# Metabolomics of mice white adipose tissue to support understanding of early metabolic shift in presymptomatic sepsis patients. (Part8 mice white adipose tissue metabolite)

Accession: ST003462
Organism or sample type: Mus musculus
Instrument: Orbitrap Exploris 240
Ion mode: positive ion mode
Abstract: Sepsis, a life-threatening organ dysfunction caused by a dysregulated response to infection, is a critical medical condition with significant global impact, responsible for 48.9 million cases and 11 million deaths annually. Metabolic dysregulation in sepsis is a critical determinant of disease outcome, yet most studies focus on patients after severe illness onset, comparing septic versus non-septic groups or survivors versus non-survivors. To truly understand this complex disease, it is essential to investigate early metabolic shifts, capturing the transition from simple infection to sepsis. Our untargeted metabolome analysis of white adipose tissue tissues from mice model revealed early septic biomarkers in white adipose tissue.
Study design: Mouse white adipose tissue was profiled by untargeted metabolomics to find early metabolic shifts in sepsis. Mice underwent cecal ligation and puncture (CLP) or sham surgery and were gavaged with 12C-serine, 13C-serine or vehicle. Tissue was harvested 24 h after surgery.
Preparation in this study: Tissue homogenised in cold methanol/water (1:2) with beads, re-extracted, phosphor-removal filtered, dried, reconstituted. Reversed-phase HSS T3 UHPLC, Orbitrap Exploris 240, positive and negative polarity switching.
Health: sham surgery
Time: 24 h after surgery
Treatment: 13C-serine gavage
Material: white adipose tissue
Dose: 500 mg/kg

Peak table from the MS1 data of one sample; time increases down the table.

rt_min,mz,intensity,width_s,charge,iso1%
8.33,111.080,9.7e4,7,-,-
8.34,267.157,1.9e5,5,-,-
8.34,236.072,1.2e5,36,-,-
8.34,175.148,8.6e4,13,-,-
8.35,135.117,7.1e5,4,-,-
8.35,153.127,5.7e5,4,-,-
8.35,265.157,2.2e5,6,-,-
8.35,244.227,2.1e5,5,-,-
8.35,245.100,1.9e5,58,-,-
8.35,348.217,1.7e5,3,-,-
8.35,97.065,1.7e5,18,-,-
8.35,223.206,1.5e5,5,-,-
8.35,151.148,1.4e5,6,-,-
8.35,301.141,1.3e5,40,-,-
8.35,285.206,1.0e5,4,-,-
8.35,298.207,9.6e4,13,-,-
8.35,288.922,8.9e4,28,-,-
8.36,310.201,7.2e5,3,-,-
8.36,277.180,3.4e5,5,-,-
8.36,964.584,2.9e5,3,-,-
8.36,725.521,1.7e5,16,2,56
8.36,189.978,1.1e5,41,-,-
8.36,413.266,1.1e5,29,-,-
8.36,600.698,9.3e4,35,-,-
8.36,230.183,9.2e4,4,-,-
8.37,272.258,8.0e5,3,1,20
8.37,876.532,7.6e5,3,1,49
8.37,221.117,4.8e5,4,-,-
8.37,920.558,4.5e5,3,-,-
8.37,288.253,4.3e5,3,-,-
8.37,353.266,2.9e5,59,-,-
8.37,307.248,2.4e5,5,-,-
8.37,438.769,2.2e5,3,-,-
8.37,293.209,2.1e5,4,-,-
8.37,115.039,2.0e5,5,-,-
8.37,91.054,1.1e5,47,-,-
8.37,105.070,1.0e5,3,-,-
8.37,127.112,8.3e4,16,-,-
8.38,175.096,7.3e5,3,-,-
8.38,403.256,6.6e5,4,2,43
8.38,101.023,4.9e5,3,-,-
8.38,269.173,4.5e5,3,-,-
8.38,119.034,4.3e5,3,-,-
8.38,392.243,2.6e5,3,-,-
8.38,157.086,2.3e5,3,-,-
8.38,460.780,1.9e5,47,-,-
8.38,416.756,1.9e5,3,2,65
8.38,335.220,1.4e5,4,-,-
8.38,332.860,1.2e5,29,-,-
8.38,512.795,1.2e5,4,-,-
8.38,654.259,1.1e5,29,-,-
8.38,282.883,1.1e5,30,-,-
8.38,183.138,9.7e4,7,-,-
8.38,190.077,7.5e4,4,-,-
8.39,480.296,6.0e5,3,-,-
8.39,297.204,5.6e5,62,-,-
8.39,436.269,4.3e5,3,-,-
8.39,358.222,2.1e5,3,-,-
8.39,313.237,1.4e5,11,-,-
8.39,90.091,1.3e5,39,-,-
8.39,144.066,8.5e4,9,-,-
8.39,84.044,8.1e4,5,-,-
8.41,367.257,3.7e5,3,-,-
8.41,255.195,6.7e4,3,-,-
8.42,233.154,1.9e5,5,-,-
8.42,295.227,1.7e5,11,-,-
8.42,281.117,1.3e5,3,-,-
8.42,99.044,9.6e4,28,-,-
8.42,167.070,6.8e4,3,-,-
8.44,330.227,3.1e5,3,-,-
8.44,296.222,2.9e5,3,-,-
8.44,86.060,2.5e5,5,-,-
8.44,216.196,1.3e5,3,-,-
8.44,104.071,1.3e5,5,-,-
8.44,299.258,9.9e4,28,-,-
8.44,221.190,8.2e4,15,-,-
8.44,137.096,7.9e4,5,-,-
8.44,244.191,7.3e4,4,-,-
8.44,296.899,7.2e4,4,-,-
8.45,183.102,5.4e5,4,-,-
8.45,135.080,4.9e5,4,-,-
8.45,256.191,4.7e5,3,-,-
8.45,368.301,4.4e5,4,-,-
8.45,165.091,2.6e5,4,-,-
8.45,121.065,1.3e5,3,-,-
8.45,289.179,1.0e5,8,-,-
8.45,211.206,1.0e5,10,-,-
8.45,257.247,8.8e4,16,-,-
8.45,200.128,8.5e4,22,-,-
8.45,249.206,8.4e4,19,-,-
8.46,310.201,7.7e5,3,1,22
8.46,198.185,3.9e5,3,-,-
8.46,265.180,2.2e5,4,-,-
8.46,228.232,1.1e5,43,-,-
8.46,372.893,9.1e4,15,-,-
8.46,70.073,7.2e4,11,-,-
8.47,301.248,6.4e5,3,-,-
8.47,289.194,2.5e5,3,-,-
8.47,255.158,8.3e4,23,-,-
8.48,165.055,4.0e5,3,-,-
8.48,253.143,3.3e5,4,-,-
8.48,197.081,2.8e5,3,-,-
8.48,332.279,2.5e5,3,-,-
8.48,307.248,2.2e5,3,-,-
8.48,251.186,1.4e5,45,-,-
8.48,163.148,9.6e4,3,-,-
8.48,183.138,8.3e4,18,-,-
8.48,283.226,8.2e4,7,-,-
8.48,699.266,7.7e4,3,-,-
8.48,136.990,7.0e4,18,-,-
8.49,450.771,2.2e5,9,2,67
8.49,278.888,1.7e5,57,-,-
8.49,298.207,1.1e5,17,-,-
8.49,265.216,8.8e4,18,-,-
8.49,313.330,8.5e4,16,-,-
8.49,285.206,8.2e4,9,-,-
8.50,365.278,5.2e5,4,1,34
8.50,240.232,3.3e5,4,-,-
8.50,293.175,1.8e5,5,-,-
8.50,188.128,7.9e4,20,-,-
8.50,654.332,7.7e4,7,-,-
8.51,186.185,4.0e5,4,-,-
8.51,279.195,1.6e5,4,-,-
8.51,884.275,1.1e5,3,-,-
8.51,316.321,9.2e4,4,-,-
8.51,565.354,7.7e4,11,-,-
8.51,207.159,7.3e4,10,-,-
8.52,280.248,7.6e5,4,-,-
8.52,238.144,7.1e5,3,-,-
8.52,263.222,4.7e5,5,-,-
8.52,294.206,4.6e5,3,-,-
8.52,315.135,3.3e5,3,-,-
8.52,707.420,1.7e5,5,-,-
8.52,451.771,1.2e5,7,-,-
8.52,215.164,1.1e5,8,-,-
8.52,884.023,1.0e5,3,-,-
8.52,290.926,7.3e4,20,-,-
8.52,125.032,6.8e4,9,-,-
8.52,113.096,6.7e4,5,-,-
8.53,320.243,3.4e5,7,-,-
8.53,707.621,1.9e5,5,-,-
8.53,707.822,1.5e5,4,-,-
8.53,327.253,1.4e5,4,-,-
8.53,376.307,1.3e5,5,-,-
8.54,230.211,4.0e5,4,-,-
8.54,367.245,1.6e5,4,-,-
8.54,335.220,1.3e5,6,-,-
8.54,103.075,9.2e4,10,-,-
8.54,144.066,8.0e4,10,-,-
8.54,532.710,7.3e4,5,-,-
8.54,142.159,7.3e4,3,-,-
8.54,131.070,7.3e4,16,-,-
8.56,253.215,2.3e5,12,-,-
8.56,594.396,1.7e5,3,-,-
8.56,382.296,1.3e5,5,-,-
8.56,273.206,1.1e5,7,-,-
8.56,190.077,9.3e4,20,-,-
8.56,309.242,9.1e4,9,-,-
8.56,93.070,7.3e4,10,-,-
8.57,281.173,8.6e4,5,-,-
8.57,244.191,7.8e4,10,-,-
8.58,581.356,1.1e5,3,2,80
8.58,603.370,7.1e4,3,-,-
8.59,559.343,1.1e5,3,-,-
8.59,263.200,8.3e4,8,-,-
8.59,446.802,6.6e4,10,-,-
8.60,241.216,1.7e5,16,-,-
8.60,537.329,1.2e5,4,-,-
8.60,243.195,1.2e5,15,-,-
8.60,704.010,9.7e4,13,-,-
8.60,246.862,7.7e4,16,-,-
8.60,89.085,7.4e4,7,-,-
8.61,87.084,2.0e5,14,-,-
8.61,267.925,1.5e5,57,-,-
8.61,271.227,1.5e5,16,-,-
8.61,199.133,7.5e4,7,-,-
8.61,288.253,7.1e4,4,-,-
8.61,70.065,6.7e4,7,-,-
8.62,419.316,2.0e5,60,-,-
8.62,285.242,1.0e5,24,-,-
8.62,175.090,8.7e4,24,-,-
8.62,127.075,7.2e4,13,-,-
8.62,172.170,6.7e4,3,-,-
8.63,72.044,8.7e4,13,-,-
8.64,213.185,1.6e5,20,-,-
8.64,168.919,1.1e5,23,-,-
8.64,153.127,7.5e4,9,-,-
8.64,528.768,7.4e4,14,-,-
8.64,258.215,6.6e4,8,-,-
8.66,247.167,1.8e5,4,-,-
8.66,337.246,1.5e5,5,-,-
8.66,255.123,1.4e5,3,-,-
8.66,280.162,9.7e4,25,-,-
8.66,248.900,9.6e4,24,-,-
8.67,189.112,6.9e5,3,-,-
8.67,129.055,6.5e5,3,-,-
8.67,267.157,6.5e5,3,-,-
8.67,87.044,6.1e5,3,-,-
8.67,101.060,2.9e5,5,-,-
8.67,233.190,1.3e5,7,-,-
